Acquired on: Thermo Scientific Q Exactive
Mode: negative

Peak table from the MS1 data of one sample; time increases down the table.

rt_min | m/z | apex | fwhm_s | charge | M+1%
10.29 | 72.993 | 9.8e4 | 60 | - | -
10.29 | 114.934 | 9.8e4 | 16 | - | -
10.29 | 118.927 | 6.4e4 | 13 | - | -
10.29 | 287.065 | 6.2e4 | 7 | - | -
10.29 | 283.142 | 5.1e4 | 7 | - | -
10.29 | 240.155 | 4.7e4 | 6 | - | -
10.29 | 189.077 | 4.6e4 | 23 | - | -
10.29 | 157.051 | 4.6e4 | 54 | - | -
10.29 | 81.046 | 4.2e4 | 17 | - | -
10.29 | 125.036 | 4.1e4 | 77 | - | -
10.29 | 221.093 | 3.7e4 | 7 | - | -
10.31 | 173.082 | 2.0e5 | 9 | - | -
10.31 | 136.892 | 1.9e5 | 14 | - | -
10.31 | 142.996 | 9.1e4 | 50 | - | -
10.31 | 135.895 | 6.5e4 | 14 | - | -
10.31 | 158.939 | 4.1e4 | 17 | - | -
10.39 | 235.073 | 1.4e5 | 10 | - | -
10.39 | 122.072 | 7.4e4 | 6 | - | -
10.39 | 166.062 | 5.2e4 | 11 | - | -
10.39 | 348.006 | 3.9e4 | 9 | - | -
10.41 | 313.120 | 2.5e5 | 11 | 1 | 17
10.43 | 76.970 | 3.4e5 | 20 | - | -
10.43 | 236.953 | 8.0e4 | 33 | - | -
10.46 | 124.007 | 3.5e5 | 6 | - | -
10.46 | 281.108 | 2.9e5 | 13 | 1 | 11
10.46 | 115.071 | 2.8e5 | 226 | - | -
10.46 | 145.014 | 1.6e5 | 13 | - | -
10.46 | 235.954 | 1.1e5 | 27 | - | -
10.46 | 250.145 | 7.6e4 | 111 | - | -
10.46 | 115.921 | 5.8e4 | 13 | - | -
10.46 | 201.077 | 4.6e4 | 29 | - | -
10.48 | 107.050 | 1.7e5 | 16 | - | -
10.48 | 180.991 | 1.2e5 | 7 | - | -
10.48 | 216.043 | 9.3e4 | 11 | - | -
10.48 | 251.097 | 9.2e4 | 11 | - | -
10.48 | 278.044 | 8.9e4 | 17 | - | -
10.48 | 279.992 | 8.7e4 | 10 | - | -
10.48 | 421.079 | 8.3e4 | 16 | - | -
10.48 | 468.100 | 7.5e4 | 14 | - | -
10.48 | 249.981 | 6.9e4 | 10 | - | -
10.48 | 362.018 | 4.1e4 | 7 | - | -
10.48 | 236.002 | 4.1e4 | 11 | - | -
10.48 | 465.126 | 4.0e4 | 16 | - | -
10.48 | 218.040 | 4.0e4 | 10 | - | -
10.50 | 181.064 | 3.6e5 | 13 | 1 | 12
10.50 | 238.025 | 3.4e5 | 19 | 1 | 11
10.50 | 87.045 | 3.0e5 | 57 | - | -
10.50 | 399.097 | 2.7e5 | 10 | 1 | 19
10.50 | 219.175 | 2.6e5 | 109 | 1 | 15
10.50 | 354.032 | 2.2e5 | 10 | - | -
10.50 | 276.055 | 2.0e5 | 11 | 1 | 11
10.50 | 134.061 | 1.7e5 | 13 | - | -
10.50 | 356.029 | 1.4e5 | 10 | - | -
10.50 | 789.235 | 1.4e5 | 10 | 1 | 44
10.50 | 441.081 | 8.9e4 | 11 | - | -
10.50 | 608.160 | 8.6e4 | 14 | - | -
10.50 | 162.056 | 8.5e4 | 14 | - | -
10.50 | 218.023 | 7.9e4 | 20 | - | -
10.50 | 133.053 | 6.6e4 | 11 | - | -
10.50 | 136.077 | 6.2e4 | 11 | - | -
10.50 | 602.153 | 5.4e4 | 11 | - | -
10.50 | 417.061 | 5.4e4 | 9 | - | -
10.50 | 992.290 | 4.0e4 | 8 | - | -
10.50 | 72.009 | 4.0e4 | 29 | - | -
10.50 | 236.024 | 3.9e4 | 16 | - | -
10.53 | 101.061 | 3.5e5 | 123 | - | -
10.53 | 278.001 | 1.2e5 | 20 | - | -
10.53 | 117.035 | 7.9e4 | 13 | - | -
10.53 | 358.025 | 4.8e4 | 11 | - | -
10.53 | 250.982 | 4.2e4 | 14 | - | -
10.53 | 278.035 | 3.9e4 | 16 | - | -
10.55 | 427.086 | 9.6e4 | 23 | - | -
10.55 | 208.935 | 7.4e4 | 23 | - | -
10.60 | 198.954 | 6.5e4 | 76 | - | -
10.62 | 344.073 | 8.0e4 | 35 | - | -
10.65 | 284.052 | 2.7e5 | 31 | - | -
10.65 | 196.994 | 1.4e5 | 71 | - | -
10.67 | 130.135 | 2.4e5 | 10 | - | -
10.67 | 245.043 | 1.1e5 | 10 | - | -
10.67 | 95.010 | 7.0e4 | 24 | - | -
10.69 | 180.144 | 3.0e5 | 7 | - | -
10.72 | 116.031 | 2.2e5 | 9 | - | -
10.72 | 308.013 | 1.4e5 | 24 | 1 | 16
10.72 | 180.142 | 1.3e5 | 6 | - | -
10.72 | 420.105 | 6.8e4 | 13 | - | -
10.72 | 560.165 | 4.3e4 | 11 | - | -
10.74 | 242.041 | 1.2e5 | 23 | - | -
10.74 | 348.006 | 5.8e4 | 30 | - | -
10.74 | 260.007 | 5.3e4 | 30 | - | -
10.77 | 76.970 | 3.7e5 | 21 | - | -
10.77 | 130.040 | 2.3e5 | 14 | - | -
10.77 | 159.066 | 7.9e4 | 23 | - | -
10.77 | 379.092 | 6.8e4 | 18 | - | -
10.79 | 116.087 | 1.5e5 | 6 | - | -
10.79 | 179.990 | 1.5e5 | 8 | - | -
10.79 | 117.034 | 1.2e5 | 14 | - | -
10.79 | 155.108 | 4.2e4 | 63 | - | -
10.81 | 126.905 | 4.2e5 | 73 | - | -
10.81 | 534.152 | 6.7e4 | 18 | - | -
10.81 | 324.044 | 5.4e4 | 23 | - | -
10.81 | 319.128 | 5.1e4 | 11 | - | -
10.81 | 98.967 | 4.7e4 | 21 | - | -
10.81 | 156.005 | 4.4e4 | 38 | - | -
10.81 | 397.102 | 4.3e4 | 13 | - | -
10.84 | 135.971 | 1.4e5 | 128 | - | -
10.84 | 161.045 | 6.8e4 | 23 | - | -
10.84 | 254.107 | 6.5e4 | 15 | - | -
10.84 | 238.067 | 6.4e4 | 18 | - | -
10.84 | 134.866 | 5.9e4 | 17 | - | -
10.84 | 134.973 | 5.6e4 | 64 | - | -
10.84 | 297.153 | 4.5e4 | 48 | - | -
10.84 | 98.949 | 4.0e4 | 28 | - | -
10.84 | 228.205 | 3.7e4 | 21 | - | -
10.84 | 293.037 | 3.6e4 | 8 | - | -
10.86 | 349.092 | 1.7e5 | 11 | - | -
10.86 | 122.022 | 9.2e4 | 24 | - | -
10.86 | 289.071 | 8.7e4 | 13 | - | -
10.86 | 120.020 | 7.5e4 | 64 | - | -
10.86 | 114.056 | 7.3e4 | 28 | - | -
10.86 | 114.937 | 6.4e4 | 21 | - | -
10.86 | 122.967 | 6.0e4 | 33 | - | -
10.86 | 136.863 | 4.2e4 | 10 | - | -
10.88 | 212.060 | 4.2e5 | 15 | 1 | 7
10.88 | 76.970 | 4.0e5 | 36 | - | -
10.88 | 200.054 | 2.4e5 | 17 | - | -
10.88 | 125.899 | 2.0e5 | 14 | - | -
10.88 | 132.868 | 1.7e5 | 17 | - | -
10.88 | 225.015 | 1.3e5 | 18 | - | -
10.88 | 233.151 | 1.2e5 | 11 | - | -
10.88 | 134.865 | 7.2e4 | 21 | - | -
10.88 | 127.897 | 6.7e4 | 21 | - | -
10.88 | 190.040 | 6.4e4 | 17 | - | -
10.88 | 258.921 | 6.2e4 | 47 | - | -
10.88 | 274.061 | 5.3e4 | 17 | - | -
10.88 | 258.083 | 5.0e4 | 17 | - | -
10.88 | 160.935 | 4.4e4 | 14 | - | -
10.88 | 149.945 | 4.0e4 | 20 | - | -
10.88 | 74.962 | 3.7e4 | 34 | - | -
10.88 | 141.056 | 3.7e4 | 85 | - | -
10.88 | 173.045 | 3.6e4 | 20 | - | -
10.91 | 95.980 | 2.6e5 | 74 | - | -
10.91 | 125.900 | 2.1e5 | 18 | - | -
10.91 | 292.034 | 2.0e5 | 18 | - | -
10.91 | 351.087 | 7.4e4 | 10 | - | -
10.91 | 294.029 | 7.3e4 | 17 | - | -
10.91 | 214.049 | 7.3e4 | 17 | - | -
10.91 | 119.947 | 7.3e4 | 53 | - | -
10.91 | 232.050 | 5.5e4 | 18 | - | -
10.91 | 147.946 | 5.3e4 | 18 | - | -
10.91 | 262.028 | 4.7e4 | 15 | - | -
10.91 | 166.957 | 3.8e4 | 26 | - | -
10.91 | 291.066 | 3.7e4 | 11 | - | -
10.93 | 101.061 | 3.4e5 | 135 | - | -
10.93 | 129.092 | 2.3e5 | 206 | - | -
10.93 | 130.040 | 1.9e5 | 24 | - | -
10.93 | 131.071 | 9.7e4 | 53 | - | -
10.93 | 121.014 | 6.8e4 | 50 | - | -
10.93 | 174.030 | 4.2e4 | 17 | - | -
10.93 | 214.072 | 4.0e4 | 14 | - | -
10.93 | 78.919 | 3.7e4 | 41 | - | -
10.95 | 106.041 | 3.2e5 | 16 | - | -
10.95 | 222.016 | 7.0e4 | 18 | - | -
10.95 | 166.015 | 6.7e4 | 47 | - | -
10.95 | 213.015 | 6.2e4 | 17 | - | -
10.95 | 232.013 | 4.6e4 | 20 | - | -
10.95 | 80.012 | 4.2e4 | 67 | - | -
10.95 | 91.030 | 3.7e4 | 11 | - | -
10.95 | 157.067 | 3.7e4 | 13 | - | -
10.95 | 136.016 | 3.6e4 | 42 | - | -
10.98 | 109.041 | 9.3e4 | 111 | - | -
10.98 | 130.061 | 8.9e4 | 29 | - | -
11.00 | 117.115 | 1.0e5 | 6 | - | -
11.00 | 157.098 | 7.1e4 | 17 | - | -
11.00 | 107.036 | 5.1e4 | 11 | - | -
11.00 | 164.035 | 5.0e4 | 41 | - | -
11.02 | 154.947 | 3.0e5 | 71 | - | -
11.02 | 211.000 | 9.0e4 | 48 | - | -
11.02 | 116.054 | 7.4e4 | 16 | - | -
11.02 | 180.926 | 4.5e4 | 26 | - | -
11.02 | 225.052 | 4.5e4 | 23 | - | -
11.05 | 138.020 | 3.4e5 | 294 | - | -
11.05 | 96.977 | 1.6e5 | 73 | - | -
11.05 | 183.005 | 9.2e4 | 54 | - | -
11.05 | 334.897 | 4.5e4 | 21 | - | -
11.07 | 130.135 | 2.0e5 | 10 | 1 | 7
11.09 | 100.986 | 1.2e5 | 47 | - | -
11.09 | 141.070 | 7.7e4 | 28 | - | -
11.09 | 95.010 | 6.9e4 | 10 | - | -
11.09 | 116.972 | 6.2e4 | 51 | - | -
11.09 | 182.989 | 5.9e4 | 34 | - | -
11.09 | 244.906 | 3.7e4 | 26 | - | -
11.12 | 131.035 | 2.7e5 | 11 | - | -
11.12 | 228.932 | 1.8e5 | 27 | - | -
11.12 | 173.958 | 4.4e4 | 55 | - | -
11.12 | 96.985 | 4.2e4 | 58 | - | -
11.14 | 181.009 | 3.4e5 | 41 | - | -
11.14 | 87.045 | 2.7e5 | 131 | - | -
11.14 | 204.971 | 2.0e5 | 35 | - | -
11.14 | 101.981 | 6.2e4 | 26 | - | -
11.14 | 232.979 | 6.0e4 | 73 | - | -
